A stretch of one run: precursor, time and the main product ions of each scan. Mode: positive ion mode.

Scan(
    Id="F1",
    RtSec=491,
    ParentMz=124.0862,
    peaks={83.0601: 4.9, 124.0862: 100.0}
)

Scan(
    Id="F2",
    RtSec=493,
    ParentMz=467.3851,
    peaks={109.0977: 7.5, 150.0240: 10.3, 177.1278: 8.4, 235.1300: 8.1, 287.1024: 8.7, 308.2478: 11.7, 339.1389: 7.8, 452.4450: 10.3, 465.3696: 23.7, 467.3871: 100.0}
)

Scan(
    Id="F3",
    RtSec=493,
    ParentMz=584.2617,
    peaks={212.0891: 15.7, 281.2269: 15.5, 282.2850: 12.9, 286.1331: 22.6, 299.1392: 100.0, 300.1411: 26.0, 546.5280: 32.8, 564.5381: 35.5, 565.5372: 17.8, 584.2654: 48.3}
)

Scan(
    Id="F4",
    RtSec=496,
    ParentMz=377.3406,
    peaks={95.0863: 10.2, 105.0666: 10.2, 114.1005: 17.5, 124.0493: 14.6, 137.0612: 10.2, 167.1427: 13.1, 193.1925: 11.2, 245.2268: 11.7, 321.3069: 11.7, 377.3372: 100.0}
)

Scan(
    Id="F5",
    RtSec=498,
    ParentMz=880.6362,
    peaks={266.2845: 9.6, 272.2570: 3.9, 284.2943: 11.6, 520.5140: 3.9, 538.5198: 43.1, 539.5217: 11.8, 540.5316: 3.4, 556.5295: 100.0, 557.5331: 34.3, 558.5247: 4.1}
)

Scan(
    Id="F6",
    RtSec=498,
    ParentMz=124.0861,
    peaks={78.0294: 2.9, 124.0855: 100.0}
)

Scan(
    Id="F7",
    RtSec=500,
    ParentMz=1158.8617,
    peaks={221.1556: 11.4, 247.1699: 9.5, 355.2639: 100.0, 356.2682: 26.9, 357.2780: 73.1, 358.2840: 19.8, 711.5361: 12.5, 729.5419: 16.4, 1140.8428: 8.9, 1158.8679: 9.9}
)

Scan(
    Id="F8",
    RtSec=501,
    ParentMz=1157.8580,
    peaks={247.1667: 12.0, 337.2527: 10.6, 339.2708: 8.2, 355.2636: 92.4, 356.2668: 23.2, 357.2783: 100.0, 358.2813: 23.7, 711.5386: 11.8, 729.5457: 15.4, 1157.8506: 17.9}
)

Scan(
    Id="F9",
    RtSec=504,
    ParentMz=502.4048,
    peaks={95.0817: 8.5, 105.0700: 13.6, 109.1014: 8.3, 119.0185: 6.1, 121.1020: 8.1, 130.0651: 12.5, 161.1335: 10.7, 168.0060: 7.5, 172.0780: 9.9, 502.4015: 100.0}
)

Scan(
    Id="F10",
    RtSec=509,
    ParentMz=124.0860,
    peaks={83.0610: 5.4, 124.0878: 100.0}
)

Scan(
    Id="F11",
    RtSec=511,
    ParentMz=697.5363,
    peaks={81.0675: 5.8, 107.0842: 5.4, 323.2530: 14.4, 397.2874: 4.1, 414.3026: 8.3, 415.3025: 6.4, 552.5352: 6.8, 676.5611: 5.0, 694.5727: 4.4, 697.5394: 100.0}
)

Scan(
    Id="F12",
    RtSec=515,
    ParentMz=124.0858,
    peaks={83.0628: 9.2, 107.0540: 5.6, 108.0621: 3.6, 124.0849: 100.0}
)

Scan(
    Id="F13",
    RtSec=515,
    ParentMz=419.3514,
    peaks={99.0079: 0.9, 125.0584: 2.7, 141.0519: 3.2, 152.0792: 1.0, 153.0539: 42.9, 154.0576: 3.2, 415.3477: 0.9, 416.3666: 1.1, 417.3316: 0.9, 419.3532: 100.0}
)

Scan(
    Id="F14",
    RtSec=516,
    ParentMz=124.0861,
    peaks={83.0646: 3.5, 107.0603: 7.0, 124.0853: 100.0}
)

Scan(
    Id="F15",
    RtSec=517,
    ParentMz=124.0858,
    peaks={84.0444: 2.8, 94.0297: 3.4, 124.0859: 100.0}
)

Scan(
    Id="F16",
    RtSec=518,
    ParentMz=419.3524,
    peaks={95.0948: 8.7, 125.0595: 6.4, 130.0979: 8.7, 141.0583: 8.1, 153.0534: 100.0, 154.0559: 7.5, 180.0107: 7.5, 190.0347: 7.0, 209.1305: 9.9, 253.0861: 8.4}
)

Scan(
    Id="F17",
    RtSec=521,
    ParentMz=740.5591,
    peaks={167.0526: 15.1, 241.1708: 8.6, 266.9957: 8.6, 299.0683: 8.9, 313.2758: 100.0, 314.2765: 21.5, 454.2919: 12.8, 486.3486: 9.4, 737.6122: 11.6, 740.5643: 97.8}
)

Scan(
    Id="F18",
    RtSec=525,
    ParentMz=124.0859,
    peaks={82.9392: 1.7, 83.0610: 7.0, 107.0614: 1.7, 112.0391: 1.9, 121.9837: 2.4, 124.0858: 100.0}
)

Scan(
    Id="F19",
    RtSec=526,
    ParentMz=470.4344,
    peaks={93.0564: 3.1, 95.0764: 2.7, 109.0795: 3.5, 121.0568: 3.2, 126.0894: 2.7, 133.0989: 2.8, 151.1077: 3.1, 175.1437: 3.7, 454.4040: 2.9, 470.4348: 100.0}
)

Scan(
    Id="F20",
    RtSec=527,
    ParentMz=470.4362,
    peaks={109.0882: 3.8, 119.0821: 3.3, 131.0830: 2.9, 151.1496: 4.6, 159.1151: 3.5, 161.1375: 3.3, 179.0840: 3.0, 196.0738: 3.3, 452.4319: 3.8, 470.4335: 100.0}
)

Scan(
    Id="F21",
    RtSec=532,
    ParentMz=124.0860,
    peaks={83.0574: 4.7, 84.0510: 4.5, 124.0866: 100.0}
)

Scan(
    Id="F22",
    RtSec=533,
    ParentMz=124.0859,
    peaks={83.0590: 5.2, 124.0858: 100.0}
)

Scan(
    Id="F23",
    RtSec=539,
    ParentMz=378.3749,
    peaks={86.0971: 7.5, 97.1040: 13.5, 112.0729: 6.5, 138.0976: 5.1, 159.1163: 5.8, 191.1892: 4.9, 209.1396: 4.7, 319.1447: 6.5, 360.2619: 6.5, 378.3734: 100.0}
)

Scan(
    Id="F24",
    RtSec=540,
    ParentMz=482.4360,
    peaks={97.1004: 4.2, 109.0635: 3.3, 133.1028: 4.7, 195.0956: 3.4, 253.1309: 3.4, 299.2520: 5.5, 479.1811: 4.1, 479.4424: 3.7, 480.4550: 4.6, 482.4388: 100.0}
)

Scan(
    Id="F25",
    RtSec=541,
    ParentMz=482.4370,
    peaks={101.0727: 3.3, 107.0874: 3.4, 119.0652: 2.7, 240.2728: 3.2, 328.2567: 3.9, 344.3015: 3.1, 449.3753: 2.8, 465.4068: 3.4, 477.5145: 2.9, 482.4385: 100.0}
)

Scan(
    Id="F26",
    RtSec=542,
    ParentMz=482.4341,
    peaks={83.0847: 3.9, 94.0633: 4.4, 123.1168: 3.6, 125.0138: 3.6, 125.1375: 3.9, 163.1116: 4.7, 183.0627: 4.8, 223.1022: 4.4, 323.1495: 4.0, 482.4353: 100.0}
)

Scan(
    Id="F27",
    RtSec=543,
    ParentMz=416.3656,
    peaks={95.0843: 2.0, 123.0810: 2.2, 150.0670: 7.3, 151.0750: 55.0, 152.0786: 7.2, 164.0792: 1.7, 177.0896: 4.9, 191.1065: 10.1, 205.1212: 5.5, 416.3659: 100.0}
)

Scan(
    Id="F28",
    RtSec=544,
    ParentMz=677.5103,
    peaks={128.0304: 3.8, 348.2485: 6.0, 417.2668: 3.3, 435.2805: 17.1, 436.2847: 3.1, 544.4883: 3.1, 590.4749: 8.9, 591.4805: 6.6, 675.5526: 5.0, 677.5096: 100.0}
)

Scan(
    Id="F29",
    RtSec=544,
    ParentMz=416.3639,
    peaks={150.0688: 2.7, 151.0742: 35.0, 152.0798: 5.5, 177.0912: 5.6, 191.1060: 13.0, 192.1138: 2.3, 205.1222: 5.0, 219.1377: 2.6, 414.2970: 2.0, 416.3651: 100.0}
)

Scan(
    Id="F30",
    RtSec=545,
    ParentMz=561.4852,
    peaks={184.1992: 9.0, 223.0588: 7.1, 264.2644: 21.9, 282.2806: 9.0, 337.3140: 7.4, 545.5027: 7.6, 558.3765: 8.6, 559.3792: 14.5, 559.4873: 16.4, 561.4902: 100.0}
)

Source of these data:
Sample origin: Homo sapiens
MS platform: maXis
Clinical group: healthy
Material: feces
Method: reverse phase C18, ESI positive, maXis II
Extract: methanol-water (1:1)
Dataset: twin study
